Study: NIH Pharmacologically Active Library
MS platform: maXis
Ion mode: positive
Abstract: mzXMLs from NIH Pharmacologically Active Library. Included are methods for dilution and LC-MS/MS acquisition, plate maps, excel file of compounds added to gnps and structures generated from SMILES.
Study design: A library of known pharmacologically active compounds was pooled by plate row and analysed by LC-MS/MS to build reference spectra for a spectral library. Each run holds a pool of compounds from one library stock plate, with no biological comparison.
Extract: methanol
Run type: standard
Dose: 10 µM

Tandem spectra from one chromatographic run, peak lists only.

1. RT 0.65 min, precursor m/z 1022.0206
363.3147 [238] 471.8586 [272] 520.1866 [177] 528.7510 [285] 635.6826 [279] 710.9611 [48] 727.6309 [122] 730.1672 [122] 776.7568 [224] 819.0870 [190] 851.6442 [238] 865.6058 [279] 890.6295 [136] 943.6226 [204] 943.9800 [999] 944.3381 [184] 944.9850 [143] 945.2129 [82] 963.0226 [224]

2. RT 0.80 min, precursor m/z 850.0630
400.7385 [311] 407.2109 [368] 424.9347 [339] 448.8022 [349] 471.1982 [207] 484.2220 [377] 502.1664 [405] 517.5355 [405] 523.9485 [330] 547.6591 [320] 563.9594 [273] 608.0455 [273] 619.4055 [245] 653.5056 [339] 659.6304 [113] 726.8917 [377] 773.4116 [292] 774.9510 [75] 807.9973 [999] 808.9582 [189] 809.0261 [565] 810.0172 [320]

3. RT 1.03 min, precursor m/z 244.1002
85.9585 [166] 96.9353 [163] 122.0692 [359] 132.9028 [118] 134.9805 [130] 139.0981 [104] 152.9931 [148] 156.9374 [107] 165.0773 [999] 166.0783 [122] 171.9143 [148] 173.9164 [104] 178.9471 [233] 186.9310 [218] 226.0871 [159]

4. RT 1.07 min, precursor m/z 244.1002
84.0173 [119] 122.0695 [581] 123.0718 [357] 134.9759 [180] 139.0968 [290] 144.1539 [136] 148.9630 [220] 165.0770 [999] 166.0773 [220] 173.9165 [110] 183.9065 [141] 204.9115 [176] 226.0575 [176]

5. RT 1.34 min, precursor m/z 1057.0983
107.9649 [333] 136.0882 [368] 154.0834 [412] 154.1007 [114] 161.0229 [394] 314.2487 [44] 323.1632 [298] 556.8173 [254] 606.8000 [482] 710.7880 [202] 726.6454 [438] 776.5704 [158] 865.0637 [228] 879.9727 [184] 915.6750 [359] 943.9894 [999] 945.0019 [193] 977.9616 [131]

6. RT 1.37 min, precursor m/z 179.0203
101.0049 [999] 101.9463 [366] 102.9991 [268] 163.1486 [430]

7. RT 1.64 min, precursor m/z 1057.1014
115.1061 [423] 136.0786 [500] 472.9401 [500] 490.7732 [173] 556.7360 [173] 579.8026 [250] 638.0735 [144] 686.7437 [269] 788.2146 [67] 788.6114 [240] 859.3518 [144] 908.5678 [423] 943.9568 [394] 944.0006 [999] 944.9928 [269] 945.7761 [211] 945.9659 [183]

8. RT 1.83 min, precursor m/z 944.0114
133.9902 [999] 238.8677 [408] 242.7313 [387] 247.7932 [367] 249.9754 [204] 439.2064 [816] 446.8137 [693] 514.7495 [347] 524.8912 [673] 552.6908 [754] 592.9404 [652] 612.7553 [550] 707.5268 [245] 733.8346 [795] 759.6074 [734] 761.5835 [571] 817.6071 [510] 850.6285 [489] 909.5522 [306] 928.8735 [265] 942.1320 [714]

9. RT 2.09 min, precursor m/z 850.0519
107.9688 [317] 122.0713 [77] 156.9422 [336] 236.9643 [279] 337.9432 [500] 340.9316 [375] 341.1669 [336] 431.9620 [375] 501.0067 [365] 518.0691 [125] 559.2324 [115] 562.7113 [230] 563.9868 [317] 578.3466 [346] 581.7499 [279] 636.9730 [269] 675.9794 [307] 676.9525 [202] 677.8539 [327] 678.9321 [154] 694.8046 [259] 712.6658 [288] 730.6998 [211] 735.4473 [135] 791.0333 [240] 808.0015 [999] 808.9568 [192] 809.0157 [298] 809.9988 [298]

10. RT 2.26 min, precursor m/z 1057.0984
136.0745 [969] 234.0811 [396] 298.1902 [267] 301.8064 [257] 335.1575 [307] 501.9250 [583] 520.7365 [257] 534.1656 [228] 579.0124 [99] 612.0314 [247] 653.6218 [247] 663.2485 [49] 671.8206 [99] 692.8233 [237] 709.0684 [198] 736.6788 [218] 738.7222 [198] 748.6765 [297] 759.3828 [218] 775.0554 [376] 836.9789 [317] 851.9992 [129] 854.8423 [406] 867.6337 [287] 882.9786 [237] 883.6529 [376] 919.6826 [119] 927.2609 [267] 943.9775 [682] 944.0016 [999] 944.5162 [148] 944.7119 [188] 944.9802 [287] 945.9908 [277] 952.8041 [119] 976.0063 [218]

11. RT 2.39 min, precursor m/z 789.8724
145.0704 [349] 262.9370 [194] 281.1401 [302] 312.0889 [240] 327.9746 [395] 328.9814 [999] 329.9817 [294] 343.9703 [170] 371.1066 [387] 455.8680 [240] 455.9258 [263] 465.9845 [240] 482.7903 [302] 482.9827 [85] 486.6770 [155] 489.2093 [232] 515.8699 [178] 521.8997 [287] 569.1269 [217] 577.8730 [217] 582.7729 [170] 610.7753 [240] 610.8748 [194] 611.6818 [256] 700.5349 [85] 705.8390 [217]

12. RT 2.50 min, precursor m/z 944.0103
158.9734 [711] 327.9422 [634] 435.9632 [999] 449.3837 [865] 509.7315 [326] 545.9597 [711] 650.4759 [692] 678.6887 [557] 680.0842 [384] 728.5605 [461] 756.6812 [346] 794.9514 [442] 861.3079 [576] 881.9143 [634] 901.5508 [423] 921.9957 [538]

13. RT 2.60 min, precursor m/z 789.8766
52.0666 [217] 164.0345 [169] 175.0548 [174] 181.0626 [265] 187.0534 [159] 191.0075 [183] 267.1039 [227] 287.0781 [236] 312.0928 [183] 324.0976 [362] 325.0977 [188] 327.9785 [212] 328.9748 [999] 329.0282 [179] 329.9799 [251] 338.9138 [217] 412.8488 [188] 438.9899 [164] 440.0122 [188] 440.8517 [208] 450.0003 [217] 452.0249 [183] 455.8846 [323] 471.8766 [193] 476.0188 [280] 482.8804 [236] 487.8710 [314] 505.2126 [203] 516.2593 [164] 577.9022 [174] 588.8335 [159] 610.7773 [405] 610.9836 [193] 644.9628 [208] 705.8714 [174] 707.8736 [169]

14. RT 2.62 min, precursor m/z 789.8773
160.0718 [112] 176.1438 [126] 176.9503 [108] 177.0748 [105] 201.0672 [497] 244.1006 [105] 251.8985 [121] 263.0014 [101] 272.1198 [101] 273.9417 [101] 283.1056 [99] 327.8123 [99] 327.9821 [142] 328.9804 [999] 329.9720 [188] 337.0510 [112] 359.9651 [163] 372.1270 [115] 383.9837 [112] 440.0100 [181] 440.8469 [101] 452.0125 [225] 455.8801 [277] 482.8581 [135] 483.9058 [105] 487.8751 [346] 488.8805 [110] 507.3255 [121] 535.8869 [99] 565.8931 [140] 577.9174 [156] 593.9097 [105] 610.7655 [126] 625.9301 [103] 661.9365 [117] 722.5557 [112]

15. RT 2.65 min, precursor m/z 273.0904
108.9429 [320] 115.9167 [205] 122.0778 [228] 137.0874 [240] 138.0965 [303] 140.9599 [200] 147.9322 [194] 160.1221 [160] 165.0756 [999] 166.0747 [502] 192.8794 [234] 213.0851 [223] 230.8793 [154] 244.9408 [51] 271.1389 [148]

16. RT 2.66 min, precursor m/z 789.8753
126.9615 [63] 127.0602 [61] 136.0369 [61] 145.0178 [87] 145.0801 [75] 160.0594 [62] 179.0083 [63] 201.0662 [195] 205.0378 [72] 205.0668 [66] 233.0465 [68] 234.0701 [129] 320.1073 [61] 322.0831 [87] 324.0961 [105] 325.0941 [88] 327.9717 [72] 328.9771 [999] 329.9821 [236] 354.3537 [75] 356.9637 [91] 365.1574 [68] 374.3383 [71] 413.8644 [72] 414.0001 [67] 416.8579 [61] 437.9688 [82] 440.0124 [88] 449.9909 [172] 455.8838 [340] 482.8671 [63] 484.8701 [61] 487.8696 [178] 488.8733 [91] 610.7870 [153] 611.7850 [113]

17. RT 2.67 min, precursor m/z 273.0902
120.0109 [119] 121.8450 [76] 122.0702 [148] 123.0786 [144] 127.1051 [115] 132.9647 [126] 136.9763 [202] 137.0742 [141] 155.9789 [191] 159.8328 [162] 165.0765 [999] 165.1477 [79] 166.0672 [180] 166.0852 [166] 167.0253 [133] 171.1010 [137] 180.9227 [180] 191.9438 [184] 198.9300 [151] 216.9464 [105] 222.1158 [119] 227.0400 [87] 232.0455 [105] 232.1364 [108]

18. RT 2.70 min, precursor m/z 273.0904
91.0546 [143] 108.0661 [82] 122.0736 [364] 160.0494 [107] 165.0782 [999] 165.2066 [87] 178.8859 [105] 190.2079 [48] 190.7957 [140] 216.9465 [87]

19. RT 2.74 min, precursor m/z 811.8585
265.1720 [319] 328.9819 [336] 372.1122 [336] 381.9901 [336] 397.9838 [377] 426.9963 [295] 437.9928 [328] 438.9954 [475] 447.9592 [360] 456.0325 [311] 496.8684 [295] 499.0224 [377] 520.0308 [352] 534.0361 [483] 535.9522 [328] 544.3291 [450] 552.8832 [295] 605.7996 [401] 606.7650 [401] 625.9310 [303] 643.9123 [344] 648.9849 [303] 661.9412 [999] 691.7923 [802] 692.7872 [434] 701.7800 [368] 703.7736 [524] 704.8058 [434] 709.8062 [303] 715.7853 [778] 733.7922 [344] 763.8048 [336] 774.4301 [344] 775.8173 [491] 793.8356 [540] 793.9844 [311]

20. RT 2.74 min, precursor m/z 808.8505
201.0572 [293] 327.9713 [356] 359.9619 [328] 369.0050 [370] 381.8928 [349] 384.8835 [335] 413.9814 [482] 426.2073 [300] 437.9885 [643] 439.0233 [342] 449.9961 [503] 478.8891 [356] 482.8711 [335] 499.8902 [307] 516.0181 [999] 534.0321 [489] 541.8984 [286] 577.3235 [321] 594.2357 [377] 597.8654 [293] 610.7637 [405] 643.9363 [503] 661.9539 [454] 665.9173 [328] 678.6841 [300] 684.7641 [342] 691.8062 [643] 693.8248 [342] 703.8030 [405] 715.7983 [524] 775.8040 [601] 775.8221 [461] 789.8649 [300] 793.8334 [985] 793.8870 [412] 794.8511 [405]

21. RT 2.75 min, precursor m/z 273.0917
87.8696 [76] 122.0727 [139] 123.0718 [92] 136.0602 [84] 137.0841 [57] 148.0801 [75] 165.0097 [71] 165.0770 [999] 165.1248 [60] 166.0780 [137] 167.0871 [57] 194.1057 [158] 201.0467 [44] 220.0591 [76] 259.1428 [71]

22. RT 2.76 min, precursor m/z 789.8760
201.0656 [94] 202.0741 [41] 234.0626 [66] 328.9788 [999] 329.9804 [145] 356.9732 [43] 449.9941 [63] 455.8848 [182] 482.8663 [73] 487.8725 [175] 610.7813 [92]

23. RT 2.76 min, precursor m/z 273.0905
80.1069 [56] 96.0497 [48] 101.0100 [61] 108.9493 [61] 122.0733 [148] 123.0763 [53] 128.9541 [58] 131.1602 [49] 137.0896 [60] 145.9397 [48] 152.9538 [56] 158.9184 [46] 163.2021 [46] 164.8002 [60] 165.0781 [999] 166.0811 [96] 190.8123 [41] 194.1015 [103] 195.1141 [48] 216.9319 [55]

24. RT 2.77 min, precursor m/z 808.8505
82.9245 [274] 131.1033 [375] 201.0637 [280] 233.0624 [325] 234.0509 [337] 243.1132 [286] 266.7301 [305] 286.0776 [261] 322.0726 [363] 328.9798 [999] 329.9797 [350] 354.9433 [261] 413.9744 [274] 449.9920 [401] 455.0515 [286] 482.8722 [318] 516.0326 [274] 534.0346 [318] 548.8848 [261] 551.9002 [261] 553.8901 [255] 575.8804 [255] 647.9028 [344] 661.9500 [636] 665.8917 [299] 683.9370 [363] 691.8212 [382] 705.8243 [286] 715.7902 [286] 719.7831 [458] 732.3052 [305] 755.8228 [255] 756.7807 [280] 775.8196 [598] 776.8504 [305] 793.8246 [776]

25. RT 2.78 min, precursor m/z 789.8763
201.0651 [166] 234.0600 [42] 312.0997 [59] 324.0934 [45] 328.9771 [999] 329.9825 [97] 449.9942 [63] 452.0031 [50] 455.8846 [163] 456.8948 [46] 482.8687 [89] 487.8733 [132] 577.9077 [44] 610.7872 [150] 789.8692 [43]

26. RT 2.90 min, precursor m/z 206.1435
97.0175 [159] 100.0839 [208] 108.0549 [227] 109.0520 [647] 116.9348 [183] 120.9502 [183] 121.0050 [236] 126.0660 [203] 131.0029 [256] 137.0107 [246] 137.0765 [492] 144.0800 [193] 149.0285 [140] 150.0757 [647] 151.0826 [183] 162.0788 [236] 163.0799 [140] 163.1053 [101] 178.1116 [999] 206.1453 [425]

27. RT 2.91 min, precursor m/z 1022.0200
107.9647 [411] 171.0958 [477] 295.1256 [444] 329.2410 [444] 371.4403 [522] 458.9184 [555] 481.8375 [344] 514.8851 [311] 567.3337 [322] 652.0302 [89] 688.1478 [444] 715.8790 [389] 738.9711 [544] 772.0441 [311] 860.6480 [244] 865.0562 [178] 872.0244 [289] 943.9832 [999] 945.0089 [799] 1001.9746 [300]

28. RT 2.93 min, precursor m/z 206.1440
47.9920 [96] 71.0559 [107] 76.0951 [90] 94.0392 [98] 107.0484 [100] 108.0569 [483] 109.0513 [999] 110.0551 [162] 118.0458 [78] 121.0882 [84] 123.0793 [152] 130.0797 [88] 133.0524 [160] 134.0646 [88] 135.0636 [96] 137.0827 [258] 150.0773 [708] 150.1214 [90] 151.0751 [88] 162.0782 [903] 163.0784 [174] 168.9806 [92] 176.0913 [88] 177.0829 [84] 178.1090 [397] 179.1211 [86]

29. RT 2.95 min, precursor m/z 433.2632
208.0229 [203] 210.0025 [160] 219.1153 [226] 222.1929 [140] 228.1223 [999] 229.1221 [585] 230.1273 [144] 232.8405 [152] 334.8044 [176]

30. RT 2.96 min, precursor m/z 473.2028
131.8769 [257] 153.8683 [205] 175.0548 [297] 176.0965 [337] 204.1261 [308] 228.1164 [405] 229.0146 [211] 230.9402 [245] 239.9951 [205] 242.0128 [377] 243.0076 [211] 244.0069 [205] 246.0295 [251] 251.9957 [297] 253.9974 [205] 256.1812 [251] 257.0363 [320] 258.0406 [457] 259.0332 [240] 260.0363 [285] 268.0390 [434] 270.0342 [274] 276.1536 [291] 277.1699 [337] 284.0661 [205] 286.0677 [965] 287.0644 [228] 288.0758 [999] 289.0677 [205] 294.0429 [263] 295.9470 [268] 296.0580 [474] 297.0747 [217] 298.0724 [394] 369.1809 [234] 395.1758 [314]

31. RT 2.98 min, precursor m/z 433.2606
93.8639 [143] 109.0989 [102] 133.9833 [115] 136.0253 [99] 138.1271 [110] 147.8573 [82] 152.0713 [151] 174.7915 [96] 187.0724 [110] 201.1256 [129] 203.1772 [74] 218.2323 [115] 221.0744 [135] 223.8335 [99] 228.1215 [999] 229.1270 [302] 230.1273 [135] 231.8090 [71] 239.1540 [85] 244.9723 [110] 246.1263 [91] 290.0566 [107] 313.2101 [107]

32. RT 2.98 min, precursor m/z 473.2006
134.0755 [131] 136.0973 [145] 170.9214 [149] 172.9283 [156] 176.0964 [131] 188.9828 [149] 190.9276 [220] 196.9699 [135] 202.1034 [131] 204.1230 [159] 205.1248 [149] 218.0118 [230] 222.1157 [135] 224.0152 [131] 230.0093 [163] 239.0278 [184] 242.0135 [220] 244.0039 [149] 254.0069 [188] 256.0187 [188] 257.0329 [145] 258.0405 [166] 260.0399 [149] 261.8410 [138] 261.9054 [152] 266.0458 [170] 268.0430 [386] 270.0321 [177] 273.0928 [135] 285.0583 [174] 286.0705 [999] 287.0788 [135] 288.0669 [156] 295.7381 [163] 296.0697 [794] 299.0622 [156]

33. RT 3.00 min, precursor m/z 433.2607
51.9977 [68] 145.9662 [72] 169.0894 [53] 202.1151 [87] 211.0248 [78] 216.1206 [40] 221.0848 [60] 228.1224 [999] 229.1209 [247] 230.1485 [95] 246.1233 [77] 263.1858 [60] 269.0298 [70] 351.2062 [82] 353.3056 [100] 354.8898 [65]

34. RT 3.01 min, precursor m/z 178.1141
98.9364 [273] 109.0519 [999] 130.0049 [280] 138.0103 [233] 150.0792 [280]

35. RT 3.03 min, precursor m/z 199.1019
93.0366 [680] 96.9411 [187] 106.9908 [373] 110.0343 [373] 116.9628 [143] 116.9778 [351] 120.9503 [439] 121.0248 [483] 122.0316 [999] 138.9632 [395] 147.9808 [483] 152.9537 [439] 156.9722 [571] 162.0801 [560] 174.9863 [472] 185.1121 [472]

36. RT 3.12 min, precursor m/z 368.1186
98.0081 [228] 110.0447 [222] 118.9362 [328] 120.1046 [216] 121.0378 [244] 131.0484 [233] 137.0811 [339] 138.0078 [278] 149.0625 [222] 154.0227 [216] 157.0295 [278] 159.0713 [305] 171.0984 [266] 176.0632 [250] 177.0723 [244] 197.0500 [233] 206.0239 [278] 219.0445 [278] 221.9318 [233] 231.0429 [228] 233.0621 [372] 241.2453 [233] 247.0364 [222] 249.0543 [999] 250.0632 [361] 250.0856 [228] 251.0650 [261] 277.0498 [494] 278.0592 [244] 279.0691 [377] 281.0620 [228] 289.0532 [266] 307.0530 [444] 308.0636 [244] 309.0688 [228] 319.0659 [278]

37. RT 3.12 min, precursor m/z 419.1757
126.1688 [123] 129.9094 [67] 137.9984 [143] 141.9733 [160] 198.0915 [120] 208.0343 [127] 212.9226 [117] 213.0533 [57] 221.0791 [999] 222.0795 [343] 223.0807 [223] 223.8513 [130] 255.0546 [137] 257.1313 [143] 285.8181 [87] 295.2111 [113] 296.9406 [63] 320.9552 [160] 356.1015 [80] 360.7097 [127] 393.2314 [80]

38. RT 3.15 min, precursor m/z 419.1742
123.1107 [89] 144.0702 [68] 153.0324 [97] 157.8736 [105] 159.0587 [82] 161.0703 [82] 170.1754 [64] 173.8638 [41] 188.7830 [91] 202.1118 [82] 206.0496 [80] 221.0780 [999] 222.0823 [231] 222.1423 [84] 223.0837 [140] 232.1636 [51] 238.9447 [107] 243.1284 [74] 254.0734 [80] 255.2008 [64] 267.9794 [76] 269.0883 [103] 274.0078 [70] 276.7954 [54] 320.0395 [89] 323.1518 [82] 337.0036 [78] 337.1900 [86] 375.2050 [60] 384.9088 [49] 396.6765 [47] 401.0408 [56]

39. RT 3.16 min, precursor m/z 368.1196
44.9532 [116] 112.0835 [130] 149.0229 [167] 150.0630 [121] 152.9439 [127] 159.1592 [114] 161.2021 [118] 163.0555 [134] 165.8057 [123] 165.9955 [109] 175.0627 [125] 189.0770 [130] 190.0876 [299] 205.0653 [188] 215.0464 [223] 219.0491 [188] 219.9351 [123] 220.0650 [114] 221.0593 [294] 233.0410 [109] 249.0542 [999] 251.0655 [153] 251.0893 [116] 252.0802 [123] 261.0543 [387] 265.9341 [130] 276.9778 [211] 277.0500 [438] 278.0546 [174] 279.0674 [401] 289.0433 [197] 291.0624 [158] 292.0702 [127] 307.0593 [503] 308.0600 [197] 319.0534 [118]

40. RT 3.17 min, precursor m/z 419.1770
71.0697 [62] 84.9539 [73] 88.1011 [50] 100.8700 [73] 102.0025 [102] 107.8696 [84] 112.0413 [110] 124.8734 [62] 141.0074 [85] 145.0514 [93] 149.0140 [75] 151.0202 [69] 156.1629 [73] 171.0256 [52] 179.0350 [98] 221.0778 [999] 222.0837 [265] 223.0868 [78] 237.9859 [57] 274.0640 [59] 292.0294 [96] 305.9247 [87] 307.0606 [69] 314.2130 [68] 403.2523 [85]
